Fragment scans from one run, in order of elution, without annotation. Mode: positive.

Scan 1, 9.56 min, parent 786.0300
786.027 100
87.045 25
203.131 10
200.123 6
417.256 4
319.217 3
145.088 3
261.175 3
783.547 3
475.291 3
233.177 3
784.051 3
707.458 2
763.036 2
204.135 2
341.202 2
226.955 2
762.531 2

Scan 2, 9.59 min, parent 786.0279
786.028 100
87.046 32
203.130 11
145.088 5
261.172 5
200.126 3
475.302 3
417.253 3
359.212 3
762.528 2
204.136 2
783.556 2
341.201 2
399.246 2
592.389 2
591.388 2
88.047 2
319.214 2

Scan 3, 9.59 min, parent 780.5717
87.046 100
203.130 40
145.088 14
261.176 11
117.093 11
200.126 9
175.135 8
417.251 7
99.082 6
233.182 6
81.032 6
319.213 6
184.077 4
88.048 4
533.337 4
157.124 4
115.077 4
229.146 4

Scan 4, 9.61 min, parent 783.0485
87.045 100
203.131 35
117.093 20
200.124 14
233.177 12
261.173 11
229.146 10
145.087 9
81.033 8
88.049 7
175.136 7
417.249 6
762.525 6
319.215 6
99.083 5
707.473 5
783.051 5
341.198 5

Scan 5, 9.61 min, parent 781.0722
87.045 100
203.130 20
117.092 17
145.088 11
200.125 10
175.134 9
157.123 7
261.174 7
233.178 7
229.146 6
707.459 6
341.199 6
226.953 5
319.219 5
649.422 4
762.533 4
81.033 3
779.518 3

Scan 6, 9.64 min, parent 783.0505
87.046 100
203.130 21
261.173 15
175.134 10
145.086 10
117.092 10
200.127 7
341.199 7
233.176 6
319.216 6
762.524 6
533.334 6
783.055 6
88.049 6
417.251 6
81.035 5
229.145 5
157.125 5

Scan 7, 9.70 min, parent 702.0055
698.962 100
157.124 97
226.954 96
699.483 85
698.469 71
158.967 48
99.082 39
117.092 26
115.078 26
294.940 24
353.236 24
233.179 23
175.137 23
699.961 22
371.248 22
184.076 20
681.984 19
362.935 19

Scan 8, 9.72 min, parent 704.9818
704.982 100
157.124 30
226.954 23
158.966 7
99.081 7
90.977 6
362.925 6
681.478 5
184.074 5
681.984 5
371.248 4

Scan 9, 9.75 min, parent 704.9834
704.985 100
157.126 21
226.956 11
158.127 9
681.480 9
216.927 7
371.248 7
158.966 6
99.083 5
215.169 5
177.122 4
681.975 4
87.045 4
675.480 4

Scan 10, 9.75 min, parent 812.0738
87.046 100
200.126 34
203.130 29
812.071 17
233.174 16
417.251 15
261.172 14
175.138 14
88.053 12
229.147 10
216.930 10
319.218 10
145.086 9

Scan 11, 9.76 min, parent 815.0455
815.054 100
87.046 25
533.344 6
203.133 6
261.176 5
417.251 4
81.033 4
117.092 3
812.563 3
785.532 3
226.955 3

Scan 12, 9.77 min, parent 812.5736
87.045 100
203.130 31
261.172 17
117.093 17
200.125 14
145.089 12
812.577 9
233.180 9
81.033 8
88.051 7
399.240 7
175.136 6
765.504 5
204.136 5
115.076 4
319.216 4
475.297 4
791.539 4

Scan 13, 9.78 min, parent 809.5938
87.045 100
203.131 39
200.125 21
175.134 16
261.176 15
145.090 11
806.547 10
319.212 10
341.202 10
117.091 9
233.175 9
807.546 9
229.144 8
101.098 7
88.051 6
399.246 5
157.126 5
417.255 5

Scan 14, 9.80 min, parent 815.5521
815.553 100
87.046 56
203.130 12
200.126 10
261.170 8
145.087 6
813.078 6
475.292 6
417.249 6
812.079 6
319.219 5
792.048 5
812.548 5
258.167 4
229.147 4
533.340 4
707.465 4
591.378 3

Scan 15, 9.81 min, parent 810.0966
87.045 100
203.131 42
117.094 24
200.125 14
261.173 13
319.216 11
175.130 10
229.144 10
145.086 10
233.177 8
157.126 8
81.033 7
417.251 7
99.082 7
115.078 5
226.957 5
287.189 4
475.292 4

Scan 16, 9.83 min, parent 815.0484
815.051 100
87.045 29
203.131 12
200.123 8
261.176 4
229.145 4
812.573 4
88.050 3
81.032 3
475.295 3
533.341 3
341.198 3
813.080 3
117.093 2
145.088 2
765.508 2
399.242 2
649.434 2

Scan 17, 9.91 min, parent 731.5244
157.124 100
728.487 41
727.983 34
226.955 31
215.168 27
729.507 25
87.046 23
115.078 22
99.082 21
729.014 21
728.977 17
158.964 15
117.095 15
216.925 13

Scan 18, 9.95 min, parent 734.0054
734.004 100
157.124 15
226.957 9
215.169 6
158.967 5
216.925 5
99.080 5
87.044 5
711.013 4
233.181 4
698.471 4
429.291 3
710.508 3
184.895 3
206.140 3

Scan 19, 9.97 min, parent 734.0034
734.002 100
157.124 17
226.954 7
99.083 4
87.043 4
158.964 4
699.465 3

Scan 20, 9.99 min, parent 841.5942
87.045 100
203.132 23
261.173 18
200.125 13
145.087 13
841.594 12
175.135 9
117.093 8
226.955 7
341.199 6
258.172 6
99.082 6
319.216 6
399.238 5
81.033 5
115.078 5
204.135 5
157.125 5

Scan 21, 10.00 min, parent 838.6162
87.046 100
203.131 37
261.175 13
229.146 11
200.124 11
88.049 10
226.953 10
175.135 9
117.091 8
145.091 7
341.202 6
417.254 6
204.135 6
319.217 5
475.299 5
836.544 4
99.082 4
649.421 4

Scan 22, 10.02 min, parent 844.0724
844.071 100
87.045 37
203.130 7
200.122 6
841.087 4
841.587 4
417.252 4
842.105 3
261.174 3
229.148 3
145.089 3
81.033 2
475.297 2
591.368 2
341.199 2
117.093 2
255.163 2
823.555 2

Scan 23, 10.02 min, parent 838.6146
87.045 100
203.131 47
261.174 20
226.956 18
117.093 15
200.126 14
233.178 12
229.147 12
145.090 12
319.212 11
99.081 10
417.253 9
258.167 8
88.049 8
157.124 7
341.197 6
175.137 6
475.285 6

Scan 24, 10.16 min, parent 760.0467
157.125 100
756.508 77
757.010 67
757.505 28
216.927 22
99.081 19
215.167 18
758.007 15
226.957 13
429.298 10
81.033 10
158.127 10
352.798 9
758.528 9
235.172 8

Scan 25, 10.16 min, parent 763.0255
763.026 100
157.124 17
226.953 9
99.082 8
215.168 6
81.033 5
87.047 4
216.928 4
371.252 4
158.968 4
744.509 3
273.214 3
739.518 3
353.232 3
342.785 3
760.545 3
761.487 3
206.144 3

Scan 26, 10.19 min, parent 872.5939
872.591 100
87.045 32
203.131 9
870.112 8
261.172 6
200.124 6
870.607 5
229.146 5
515.334 4
145.088 4
117.093 4
258.168 3
533.339 3
319.211 3
226.958 3
216.932 2

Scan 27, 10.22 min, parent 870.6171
87.045 100
203.130 33
200.124 23
870.617 17
261.173 17
117.093 15
145.088 15
99.082 13
175.134 9
319.216 8
216.926 7
88.048 7
226.954 7
229.145 7
341.198 7
649.425 6
258.166 6
81.032 6

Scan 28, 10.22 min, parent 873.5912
873.595 100
87.046 38
203.129 13
200.122 9
870.615 8
871.111 7
261.174 7
319.216 6
145.088 6
229.148 5
226.952 5
341.193 5
870.117 4
399.241 4
81.033 4
649.422 3
117.094 3
871.624 3

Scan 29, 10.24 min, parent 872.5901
872.591 100
87.046 21
203.131 11
261.175 6
870.112 5
229.145 4
870.607 4
200.124 4
319.213 3
226.953 3
341.203 3
258.166 2
145.088 2
81.033 2
475.299 2
117.089 2
707.471 2
262.178 2

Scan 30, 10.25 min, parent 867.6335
87.045 100
203.132 53
200.125 21
145.088 19
261.173 16
117.092 15
229.147 12
233.178 10
81.032 10
319.219 10
157.125 9
867.631 8
88.047 8
341.195 7
175.136 7
533.343 6
649.421 5
258.169 5

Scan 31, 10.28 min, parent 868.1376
87.045 100
203.130 50
261.173 25
200.126 24
117.092 21
145.088 17
229.146 13
175.135 12
233.179 10
226.954 10
341.197 9
417.249 8
81.031 8
319.217 8
115.078 7
258.168 7
475.300 6
90.977 6

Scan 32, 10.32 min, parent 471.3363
471.336 100
107.967 8
80.951 7
184.891 7
90.979 5
469.402 5

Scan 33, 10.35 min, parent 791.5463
791.546 100
157.124 27
226.955 12
216.926 11
177.120 8
87.046 8
218.924 7
215.167 6
429.286 5
789.539 4
233.179 4

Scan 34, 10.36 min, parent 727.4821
727.488 100
87.045 25
226.957 20
216.925 13
725.159 12
725.491 12
158.968 10
724.840 7
725.818 7
309.282 6
90.976 6

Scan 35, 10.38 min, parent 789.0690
786.033 100
785.527 87
157.126 80
786.534 69
216.927 27
87.044 26
99.082 23
226.951 22
215.166 21
115.074 18
206.144 18
787.031 18
787.532 17
175.137 15
117.091 14
81.032 14
90.978 14
756.505 14

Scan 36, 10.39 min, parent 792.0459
792.048 100
157.124 18
216.924 10
226.956 10
87.045 6
371.245 5
789.556 5
215.170 5
177.118 4
158.967 4
273.212 4
206.143 3
99.082 3
768.539 3
218.920 3

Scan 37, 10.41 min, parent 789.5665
157.127 100
786.030 82
786.525 55
226.953 30
99.083 25
785.529 24
177.121 22
87.045 22
787.030 18
215.166 17
216.927 15
158.965 15
757.010 12
115.079 11
787.526 11
291.221 10

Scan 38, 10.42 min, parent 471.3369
471.336 100
184.892 6
80.952 5
90.976 4
469.331 4

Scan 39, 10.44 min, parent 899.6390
87.045 100
203.132 48
899.642 19
117.092 15
261.172 14
145.088 13
319.217 13
200.122 12
258.170 10
226.953 9
233.182 9
229.145 9
309.282 8
475.298 8
88.048 7
341.202 7
175.139 7
896.669 6

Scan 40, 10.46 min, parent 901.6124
901.614 100
87.045 26
203.131 10
899.127 6
899.639 5
261.172 4
226.955 4
200.125 4
117.094 3
823.547 3
229.143 3
475.299 3
319.215 2
145.086 2
417.254 2
157.127 2
649.417 2
175.138 1

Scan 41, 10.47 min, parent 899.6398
87.045 100
203.131 65
200.125 26
899.634 23
261.173 21
145.088 19
117.093 16
229.146 12
226.952 11
417.249 11
319.215 10
258.165 8
533.345 7
204.134 7
897.156 7
233.178 7
341.197 6
88.049 6

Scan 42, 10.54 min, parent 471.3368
471.336 100
80.948 7
90.978 6
469.296 6
184.890 5
469.389 4

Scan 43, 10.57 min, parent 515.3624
515.361 100
184.891 11
158.966 7
469.319 6
107.969 5
226.959 5

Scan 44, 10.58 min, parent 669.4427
669.437 100
226.954 46
158.966 43
90.977 13
216.926 8
667.453 8
667.109 8
87.044 7
646.434 6
157.126 5

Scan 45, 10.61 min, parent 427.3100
427.309 100
90.979 25
158.965 25
184.891 11
226.954 10
425.355 5

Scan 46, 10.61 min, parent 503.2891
503.288 100
457.281 20
501.382 15
501.340 9
158.965 8
184.889 6
90.978 6
399.233 5

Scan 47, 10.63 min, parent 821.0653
821.064 100
157.127 15
226.954 7
158.968 6
763.852 5
216.926 5
177.123 5
206.142 5
218.921 4
818.591 4
99.083 4
785.524 4
371.249 4
763.508 3
764.198 3
158.129 3
818.090 3

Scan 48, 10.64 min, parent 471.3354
471.335 100
216.924 7
469.321 6
184.893 4

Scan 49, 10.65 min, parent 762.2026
87.045 100
226.955 83
203.132 62
200.123 29
175.135 28
417.253 28
748.519 22
145.086 22
158.967 21
90.980 21
352.817 21
261.177 20
218.923 20
88.050 18
599.487 18
117.091 18
707.457 15
759.538 15

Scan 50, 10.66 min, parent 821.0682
821.067 100
157.125 24
763.859 14
216.927 13
226.955 11
215.166 10
764.193 10
763.535 8
115.079 6
99.083 6
764.528 5
309.284 5
158.969 5
158.127 4

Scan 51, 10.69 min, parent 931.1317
931.134 100
87.046 20
928.653 6
200.122 5
203.131 5
929.163 5
226.956 5
309.283 4
158.967 3
145.089 3
229.143 3
258.168 3
261.171 3
928.149 2
115.077 2
283.264 2
216.924 2
341.203 2

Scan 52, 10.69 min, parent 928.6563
87.045 100
203.132 34
928.654 23
200.124 21
261.169 20
226.956 18
175.133 16
117.092 14
309.284 12
233.178 10
229.144 9
99.081 9
145.088 9
216.925 8
204.133 7
81.033 7
157.127 7
319.212 6

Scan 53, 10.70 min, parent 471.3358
471.335 100
90.975 4
107.968 4

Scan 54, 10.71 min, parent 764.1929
764.188 100
762.523 35
87.045 25
226.955 21
158.964 14
203.131 14
200.126 11
261.176 11
417.250 9
117.093 8
145.088 8
216.927 6
568.379 6
233.176 6
533.339 5
539.366 5
81.031 5
597.907 4

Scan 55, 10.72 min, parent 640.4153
640.418 100
87.044 17
216.924 10
637.445 9
637.758 8
638.100 8
638.442 7
310.291 7
158.966 6
80.951 6
226.951 6

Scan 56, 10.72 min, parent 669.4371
669.442 100
226.952 46
158.966 38
87.046 17
667.126 14
666.774 13
90.978 12
216.925 11
352.842 9
157.125 8
646.426 8
667.452 7
208.894 6
646.938 6

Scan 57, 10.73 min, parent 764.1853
764.191 100
226.954 26
87.045 26
762.524 21
203.132 13
158.965 12
200.123 9
319.220 8
90.977 8
216.926 7
229.148 7
117.091 6
748.175 6
261.169 6
417.253 6
748.521 6
233.180 5
423.268 5

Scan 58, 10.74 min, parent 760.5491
757.006 100
87.045 98
757.504 93
203.130 50
226.954 42
261.171 29
758.023 27
158.963 26
216.925 24
200.124 23
218.924 18
748.508 17
99.082 17
175.136 17
81.034 16
229.144 16
758.531 15
417.242 14

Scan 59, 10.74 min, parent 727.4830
727.480 100
226.951 32
725.165 23
725.488 17
158.966 17
724.827 16
87.045 16
216.924 14
725.835 8
203.131 7
704.984 6
90.979 5

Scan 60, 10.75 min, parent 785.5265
785.522 100
216.925 28
763.514 24
763.852 23
87.045 20
782.866 19
764.191 18
226.950 16
158.966 15
783.197 14
218.921 14
783.548 12
764.506 7
783.872 7
157.127 6

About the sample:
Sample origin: Mus musculus
Acquired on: maXis
Preparation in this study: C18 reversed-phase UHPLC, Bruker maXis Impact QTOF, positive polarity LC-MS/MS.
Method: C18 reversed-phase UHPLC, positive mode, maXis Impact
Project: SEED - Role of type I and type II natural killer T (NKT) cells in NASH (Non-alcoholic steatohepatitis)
